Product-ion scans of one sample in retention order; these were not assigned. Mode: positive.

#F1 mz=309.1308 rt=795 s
mz = [309.133,245.074,242.846,240.912,197.050,186.006,172.969,152.014,140.905,107.951,90.975,87.977,82.929,80.947]
ab = [999,77,241,98,87,69,87,102,91,87,106,175,95,84]

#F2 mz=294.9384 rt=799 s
mz = [255.161,254.112,247.966,227.948,227.134,226.950,183.061,182.890,174.022,158.963,150.067,141.985,123.036,90.978]
ab = [116,66,61,71,55,999,61,66,98,449,71,83,88,686]

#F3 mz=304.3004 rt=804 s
mz = [304.302,302.309,279.992,261.888,244.101,216.917,211.124,188.985,178.019,175.080,128.956,91.054,90.976,80.948]
ab = [999,94,52,66,59,64,50,57,57,57,71,96,78,112]

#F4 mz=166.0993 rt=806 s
mz = [166.099,125.970,125.075,124.087,123.928,121.979,80.946]
ab = [999,76,192,877,73,76,213]

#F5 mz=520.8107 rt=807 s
mz = [518.336,477.050,453.823,394.783,384.759,354.907,352.901,285.814,267.058,226.951,218.924,216.924,158.961,90.979]
ab = [207,140,127,140,144,127,169,157,127,428,267,999,169,157]

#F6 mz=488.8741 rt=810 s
mz = [487.328,486.034,420.889,353.047,352.897,288.963,284.811,261.138,255.061,229.144,226.951,216.924,162.996,158.957]
ab = [999,125,148,152,703,139,211,121,139,143,802,443,188,296]

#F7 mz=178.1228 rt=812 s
mz = [178.125,164.066,161.972,161.065,138.083,137.107,95.048]
ab = [999,50,71,47,127,85,71]

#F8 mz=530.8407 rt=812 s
mz = [527.335,486.831,474.907,362.928,360.112,294.933,286.901,226.953,214.988,190.904,166.061,158.965,135.006,90.977]
ab = [81,95,81,84,84,92,81,999,78,156,124,127,115,202]

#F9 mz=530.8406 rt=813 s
mz = [488.040,394.877,362.939,344.079,331.065,290.052,286.883,226.955,226.912,217.830,158.965,135.000,90.974,80.946]
ab = [116,156,109,109,112,127,112,999,116,116,373,127,181,228]

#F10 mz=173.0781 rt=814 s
mz = [173.079,130.062]
ab = [999,93]

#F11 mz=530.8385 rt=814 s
mz = [404.821,362.927,268.847,243.946,226.948,200.958,198.979,198.867,192.907,177.015,158.962,107.971,90.977,80.948]
ab = [112,468,116,108,999,132,188,160,112,120,256,220,276,136]

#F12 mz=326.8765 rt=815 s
mz = [325.230,267.061,263.893,261.893,243.877,235.888,233.906,216.914,190.063,184.973,177.022,174.009,158.964,90.978]
ab = [104,106,77,187,68,65,86,63,68,110,77,70,999,884]

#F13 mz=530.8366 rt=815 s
mz = [529.247,487.287,465.794,363.240,341.969,298.978,226.950,216.923,216.899,206.888,190.887,158.963,99.088,90.978]
ab = [57,61,67,71,57,63,999,111,57,55,95,203,67,176]

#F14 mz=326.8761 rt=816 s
mz = [284.975,284.914,279.921,279.897,261.896,243.869,230.142,216.929,190.054,158.964,158.939,147.095,146.910,90.977]
ab = [43,133,52,46,126,40,59,52,44,790,90,46,37,999]

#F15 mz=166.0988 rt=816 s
mz = [166.101,150.077,149.085,148.097,126.085,125.087,124.852,124.085,80.947]
ab = [999,107,55,98,66,167,40,468,121]

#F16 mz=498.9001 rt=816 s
mz = [495.842,451.906,362.929,346.979,317.028,312.934,294.940,264.852,248.202,226.950,216.923,160.032,158.964,133.989]
ab = [92,86,417,83,92,95,124,102,115,999,143,80,407,80]

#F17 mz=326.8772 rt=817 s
mz = [285.909,284.908,282.276,279.909,261.904,233.901,216.928,204.040,190.901,184.901,158.965,132.986,108.987,90.976]
ab = [43,49,66,65,73,55,90,43,109,57,999,46,70,588]

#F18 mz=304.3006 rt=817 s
mz = [304.304,302.298,302.179,274.154,268.300,226.098,212.241,205.132,190.012,184.891,167.009,138.907,91.053,82.945]
ab = [999,194,101,77,70,93,124,62,93,89,112,159,221,244]

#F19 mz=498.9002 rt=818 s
mz = [430.904,362.925,302.813,260.954,259.888,230.990,226.953,226.921,177.004,175.024,173.083,170.033,158.963,90.977]
ab = [128,175,96,117,96,93,999,166,82,96,79,93,318,198]

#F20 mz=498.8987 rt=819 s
mz = [496.896,430.908,362.923,351.107,336.988,330.995,296.100,226.951,217.109,184.892,158.963,151.954,140.995,76.088]
ab = [98,117,310,101,82,92,85,999,98,101,225,85,95,149]

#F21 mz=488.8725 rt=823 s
mz = [487.361,487.331,420.891,419.810,361.001,353.807,352.905,294.934,260.902,226.953,218.921,216.924,158.963,90.978]
ab = [379,353,161,202,187,197,207,288,182,555,156,999,570,151]

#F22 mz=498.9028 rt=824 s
mz = [381.134,362.930,330.958,323.035,301.895,294.938,267.060,226.952,189.059,158.964,140.972,134.995,90.979,80.947]
ab = [73,81,60,62,68,64,70,999,64,189,62,56,124,110]

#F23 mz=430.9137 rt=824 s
mz = [364.923,363.799,342.776,314.939,294.938,292.966,226.954,216.924,206.897,206.877,162.996,158.966,90.977,80.948]
ab = [57,49,93,61,79,66,999,51,100,51,91,114,363,95]

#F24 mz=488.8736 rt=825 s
mz = [487.362,487.323,420.888,352.900,310.000,294.943,264.855,226.953,218.919,217.043,216.922,158.961,90.977,80.947]
ab = [315,900,266,482,148,212,197,999,350,162,532,320,192,187]

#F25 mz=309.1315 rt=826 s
mz = [309.135,307.302,307.279,288.119,283.065,258.979,252.044,228.858,219.960,184.889,170.047,140.899,90.978,80.948]
ab = [999,70,73,84,73,111,70,97,104,331,63,90,97,66]

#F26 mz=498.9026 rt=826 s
mz = [430.914,362.928,343.006,330.995,298.973,226.954,216.924,184.898,182.897,164.922,158.965,98.920,90.978,80.949]
ab = [126,156,62,73,84,999,73,64,71,64,197,71,165,103]

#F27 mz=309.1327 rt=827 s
mz = [309.130,307.181,305.189,282.832,268.295,261.178,245.060,173.095,155.060,155.007,138.062,119.902,80.939]
ab = [999,44,47,60,97,75,56,56,66,81,106,100,78]

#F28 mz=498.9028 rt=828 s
mz = [438.995,435.073,430.919,362.927,328.956,294.941,226.950,226.863,216.922,206.891,158.962,135.004,90.975,82.946]
ab = [92,92,86,226,83,192,999,72,177,126,123,112,140,92]

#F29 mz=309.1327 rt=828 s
mz = [309.132,295.221,245.044,240.925,221.021,190.059,190.024,184.877,140.900,123.115,117.066,82.946,82.924,80.945]
ab = [999,54,69,96,57,66,90,111,72,78,69,81,75,66]

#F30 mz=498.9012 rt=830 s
mz = [386.991,362.922,343.237,320.871,316.982,294.945,258.889,247.002,226.951,216.921,184.889,158.964,101.068,80.944]
ab = [137,364,106,127,106,103,117,134,999,220,203,470,113,158]

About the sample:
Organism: Mus musculus
Mass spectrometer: maXis
Title: CalTech murine model autism study
Accession: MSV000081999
